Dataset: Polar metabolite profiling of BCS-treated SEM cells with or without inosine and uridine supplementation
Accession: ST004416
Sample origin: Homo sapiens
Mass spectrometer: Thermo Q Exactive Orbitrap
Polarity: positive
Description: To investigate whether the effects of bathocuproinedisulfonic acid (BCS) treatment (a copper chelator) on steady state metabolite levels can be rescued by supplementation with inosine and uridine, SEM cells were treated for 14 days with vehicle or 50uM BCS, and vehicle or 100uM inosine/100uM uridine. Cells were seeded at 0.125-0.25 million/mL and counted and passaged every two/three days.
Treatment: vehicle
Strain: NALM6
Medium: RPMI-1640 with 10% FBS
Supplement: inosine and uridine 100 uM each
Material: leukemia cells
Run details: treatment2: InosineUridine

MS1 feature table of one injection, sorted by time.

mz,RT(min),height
726.540,2.05,6.3e5
815.634,2.07,8.4e5
719.540,2.07,8.0e5
690.539,2.07,7.8e5
678.504,2.07,7.0e5
482.323,2.07,6.3e5
435.315,2.09,8.2e5
557.680,2.09,7.5e5
272.222,2.11,8.0e5
401.763,2.11,7.0e5
387.192,2.11,6.2e5
800.612,2.11,5.9e5
115.075,2.11,5.6e5
205.086,2.11,5.6e5
838.626,2.11,5.3e5
340.348,2.11,5.3e5
343.187,2.13,8.7e5
956.561,2.13,8.3e5
254.211,2.13,8.1e5
412.389,2.13,7.9e5
84.507,2.13,7.2e5
457.303,2.13,6.8e5
74.711,2.13,6.3e5
731.604,2.13,5.8e5
77.157,2.13,5.4e5
410.373,2.15,9.8e5
601.038,2.15,9.0e5
828.517,2.15,8.7e5
315.122,2.15,8.7e5
484.303,2.15,7.5e5
614.446,2.15,6.7e5
76.933,2.15,5.6e5
72.265,2.15,5.5e5
348.722,2.15,4.7e5
368.719,2.17,9.8e5
572.356,2.17,7.4e5
412.745,2.17,7.0e5
350.305,2.17,7.0e5
519.321,2.17,6.0e5
370.331,2.17,5.9e5
227.164,2.17,5.7e5
454.283,2.17,5.7e5
337.329,2.19,9.6e5
390.732,2.19,9.2e5
913.539,2.19,8.3e5
378.235,2.19,6.2e5
332.149,2.19,6.0e5
209.154,2.21,9.7e5
277.200,2.21,7.6e5
368.263,2.21,6.5e5
326.253,2.21,6.3e5
482.359,2.21,5.8e5
751.544,2.21,4.4e5
225.196,2.23,8.5e5
348.064,2.23,7.9e5
370.279,2.23,7.6e5
239.128,2.23,7.2e5
72.041,2.23,7.0e5
276.195,2.23,5.9e5
258.206,2.23,5.2e5
194.154,2.23,4.8e5
192.138,2.25,7.2e5
166.159,2.25,6.7e5
582.303,2.25,6.5e5
256.227,2.25,6.1e5
181.159,2.25,6.0e5
197.154,2.25,4.9e5
101.060,2.25,4.5e5
184.170,2.26,7.3e5
767.539,2.26,5.0e5
333.207,2.26,4.9e5
566.308,2.26,4.7e5
170.154,2.28,8.1e5
243.099,2.28,7.3e5
200.164,2.28,6.1e5
680.478,2.28,6.0e5
219.057,2.28,5.9e5
281.195,2.28,5.5e5
225.148,2.28,4.6e5
496.805,2.30,9.9e5
201.160,2.30,9.3e5
236.049,2.30,9.2e5
400.244,2.30,8.9e5
211.096,2.30,8.6e5
402.233,2.30,7.3e5
411.222,2.30,7.0e5
175.148,2.30,6.6e5
228.159,2.30,5.5e5
243.206,2.30,4.2e5
871.997,2.30,4.0e5
358.207,2.32,9.3e5
384.222,2.32,8.8e5
163.133,2.32,8.3e5
255.185,2.32,7.6e5
367.196,2.32,6.7e5
239.139,2.32,3.7e5
740.521,2.34,5.0e5
669.922,2.34,3.8e5
327.201,2.36,6.8e5
285.094,2.36,5.0e5
617.732,2.36,4.8e5
224.164,2.38,4.5e5
286.248,2.38,3.8e5
156.138,2.40,5.1e5
183.102,2.40,4.9e5
223.154,2.40,2.9e5
314.180,2.42,7.2e5
135.102,2.42,4.6e5
164.040,2.42,4.5e5
336.064,2.42,3.0e5
836.543,2.42,2.6e5
252.080,2.44,9.7e5
354.075,2.44,8.4e5
202.144,2.44,5.2e5
180.102,2.44,5.0e5
638.571,2.44,4.9e5
323.169,2.44,3.7e5
117.091,2.44,2.7e5
310.248,2.46,5.0e5
169.086,2.46,4.7e5
538.520,2.46,3.2e5
282.090,2.48,9.1e5
358.367,2.48,8.1e5
299.033,2.48,4.0e5
613.558,2.48,3.7e5
119.085,2.48,3.2e5
196.097,2.49,7.4e5
330.336,2.49,4.1e5
186.113,2.49,4.1e5
155.107,2.49,3.3e5
366.075,2.51,8.6e5
720.550,2.51,2.6e5
193.122,2.51,2.5e5
151.087,2.53,7.2e5
194.081,2.53,5.2e5
270.103,2.53,4.8e5
254.211,2.53,3.0e5
742.536,2.55,4.0e5
227.175,2.55,3.1e5
282.279,2.55,3.0e5
247.088,2.55,2.7e5
177.112,2.57,6.8e5
172.133,2.57,5.0e5
153.091,2.59,5.8e5
199.097,2.59,4.0e5
270.154,2.61,5.4e5
91.054,2.61,3.2e5
754.534,2.61,3.1e5
368.315,2.61,2.9e5
253.128,2.63,9.9e5
190.098,2.63,8.5e5
124.112,2.63,7.1e5
123.080,2.63,4.5e5
300.289,2.63,3.5e5
216.123,2.63,3.2e5
838.628,2.63,3.2e5
144.066,2.65,9.1e5
125.096,2.65,4.4e5
174.112,2.65,4.3e5
128.107,2.65,3.9e5
214.107,2.65,3.8e5
172.097,2.65,3.7e5
131.085,2.65,3.3e5
150.058,2.65,2.8e5
102.091,2.65,2.4e5
152.071,2.67,3.0e5
350.305,2.67,2.3e5
181.026,2.69,5.0e5
135.080,2.69,3.9e5
166.086,2.69,3.1e5
598.298,2.69,2.9e5
532.384,2.69,2.7e5
169.097,2.69,2.6e5
89.060,2.71,8.3e5
152.107,2.71,3.9e5
104.070,2.71,3.5e5
874.057,2.71,2.7e5
130.086,2.72,9.7e5
341.043,2.72,4.8e5
150.128,2.72,3.3e5
762.524,2.72,2.9e5
136.062,2.74,8.1e5
138.091,2.74,7.8e5
733.982,2.74,3.0e5
751.544,2.74,2.9e5
348.064,2.74,2.9e5
169.134,2.74,2.8e5
370.331,2.74,2.2e5
800.020,2.74,2.2e5
468.317,2.76,3.1e5
171.048,2.76,2.9e5
214.144,2.76,2.5e5
534.357,2.78,3.2e5
229.154,2.78,3.1e5
713.446,2.78,2.7e5
87.399,2.80,8.4e5
544.692,2.80,4.3e5
110.024,2.80,3.7e5
403.305,2.80,3.5e5
787.525,2.80,3.0e5
749.527,2.80,3.0e5
711.467,2.80,3.0e5
689.557,2.80,2.8e5
754.570,2.80,2.7e5
962.623,2.80,2.6e5
605.550,2.80,2.5e5
296.099,2.80,2.5e5
208.154,2.82,4.3e5
136.112,2.82,3.3e5
838.627,2.82,2.5e5
472.064,2.82,2.5e5
667.442,2.82,2.4e5
299.161,2.82,2.4e5
675.542,2.82,2.4e5
310.110,2.82,2.4e5
722.508,2.82,2.3e5
175.096,2.82,2.2e5
128.071,2.82,2.1e5
794.565,2.82,2.1e5
502.041,2.84,4.7e5
476.004,2.84,4.5e5
815.695,2.84,3.5e5
771.569,2.84,3.0e5
445.035,2.84,2.7e5
778.570,2.84,2.6e5
244.154,2.84,2.3e5
730.572,2.84,2.2e5
116.071,2.84,2.0e5
572.021,2.84,2.0e5
84.620,2.86,6.9e5
355.063,2.86,5.5e5
126.055,2.86,3.1e5
352.160,2.86,2.8e5
139.075,2.86,2.6e5
87.735,2.86,2.3e5
254.211,2.86,2.0e5
203.175,2.88,5.5e5
206.066,2.88,5.3e5
557.345,2.88,3.2e5
731.605,2.88,3.1e5
461.358,2.90,6.7e5
443.774,2.90,3.8e5
243.098,2.90,3.1e5
368.720,2.90,2.7e5
370.279,2.90,2.7e5
394.352,2.90,2.2e5
721.505,2.92,3.2e5
609.387,2.92,3.1e5
571.687,2.92,2.8e5
825.487,2.92,2.8e5
395.399,2.92,2.3e5
171.113,2.94,7.5e5
209.102,2.94,7.2e5
325.102,2.94,3.8e5
232.118,2.94,3.2e5
422.977,2.94,2.6e5
811.666,2.94,2.2e5
878.876,2.96,9.4e5
156.102,2.96,6.3e5
294.054,2.96,5.5e5
532.385,2.96,3.1e5
200.055,2.96,3.0e5
565.362,2.96,3.0e5
124.039,2.96,3.0e5
279.058,2.96,3.0e5
128.070,2.96,2.4e5
720.550,2.96,2.0e5
482.905,2.97,4.4e5
234.133,2.97,3.3e5
336.109,2.97,3.0e5
488.357,2.97,2.8e5
167.093,2.97,2.5e5
846.903,2.99,6.1e5
446.003,2.99,5.4e5
313.102,2.99,5.0e5
477.309,2.99,2.9e5
151.087,3.01,2.9e5
177.066,3.01,2.1e5
702.540,3.01,1.9e5
799.519,3.03,3.1e5
201.160,3.03,2.8e5
650.468,3.03,2.4e5
183.076,3.03,2.2e5
119.085,3.03,1.9e5
188.092,3.05,3.6e5
121.040,3.05,2.7e5
874.057,3.05,2.1e5
722.508,3.05,2.1e5
139.050,3.07,3.7e5
214.071,3.07,3.2e5
487.005,3.07,3.1e5
445.729,3.07,2.9e5
751.544,3.07,2.5e5
83.060,3.09,8.7e5
312.114,3.09,2.1e5
123.080,3.09,1.9e5
112.039,3.09,1.5e5
133.076,3.11,2.9e5
348.064,3.11,2.5e5
213.098,3.11,2.1e5
139.086,3.13,4.8e5
202.180,3.13,4.7e5
446.228,3.13,4.2e5
217.070,3.13,2.5e5
422.337,3.13,2.3e5
240.086,3.13,2.2e5
377.262,3.13,2.0e5
257.062,3.13,1.9e5
213.087,3.15,9.1e5
111.493,3.15,2.5e5
120.066,3.15,2.0e5
449.968,3.17,8.0e5
137.071,3.17,7.4e5
84.620,3.17,3.9e5
89.996,3.17,3.0e5
258.074,3.17,2.3e5
201.087,3.17,2.1e5
498.310,3.17,2.0e5
793.555,3.17,1.7e5
446.019,3.18,3.5e5
245.095,3.18,2.9e5
169.061,3.18,1.9e5
147.076,3.18,1.9e5
116.070,3.18,1.9e5
202.107,3.20,6.5e5
81.394,3.20,3.4e5
246.114,3.20,2.4e5
702.538,3.20,2.0e5
330.336,3.20,1.4e5
71.939,3.22,3.7e5
184.097,3.22,2.8e5
186.089,3.22,2.8e5
740.462,3.22,1.9e5
302.050,3.24,2.7e5
146.117,3.24,2.2e5
261.130,3.24,2.1e5
133.086,3.24,1.8e5
192.159,3.24,1.7e5
197.128,3.24,1.5e5
778.572,3.24,1.5e5
290.086,3.28,3.2e5
445.719,3.28,3.0e5
359.108,3.28,2.1e5
413.773,3.28,2.1e5
211.088,3.28,1.8e5
283.078,3.28,1.7e5
306.263,3.28,1.6e5
428.951,3.30,4.0e5
540.833,3.30,2.3e5
450.973,3.30,2.2e5
150.128,3.30,1.8e5
72.050,3.30,1.7e5
212.149,3.30,1.7e5
203.175,3.30,1.4e5
788.539,3.32,1.7e5
845.437,3.32,1.5e5
152.071,3.34,4.8e5
71.939,3.34,3.7e5
171.076,3.34,3.6e5
150.055,3.34,2.5e5
136.021,3.34,2.2e5
762.525,3.34,1.8e5
726.540,3.34,1.6e5
90.547,3.34,1.4e5
251.046,3.34,1.2e5
101.071,3.36,3.6e5
147.080,3.36,1.4e5
166.097,3.38,4.9e5
446.004,3.38,4.2e5
843.945,3.38,2.8e5
777.506,3.38,2.4e5
449.981,3.38,2.1e5
119.089,3.38,1.7e5
120.068,3.38,1.6e5
779.486,3.38,1.4e5
342.027,3.38,1.4e5
84.620,3.40,3.1e5
332.330,3.40,3.0e5
627.534,3.40,2.2e5
559.032,3.40,2.0e5
215.139,3.40,1.9e5
918.595,3.40,1.9e5
184.133,3.40,1.6e5
605.550,3.40,1.6e5
720.550,3.40,1.6e5
570.457,3.40,1.4e5
574.043,3.41,2.2e5
168.011,3.41,1.3e5
807.517,3.43,5.0e5
95.060,3.43,2.5e5
711.467,3.43,2.2e5
698.456,3.43,2.1e5
158.117,3.43,2.0e5
895.570,3.43,1.8e5
150.027,3.43,1.6e5
757.472,3.43,1.6e5
168.065,3.45,5.8e5
235.007,3.45,5.5e5
414.029,3.45,4.6e5
231.097,3.45,3.6e5
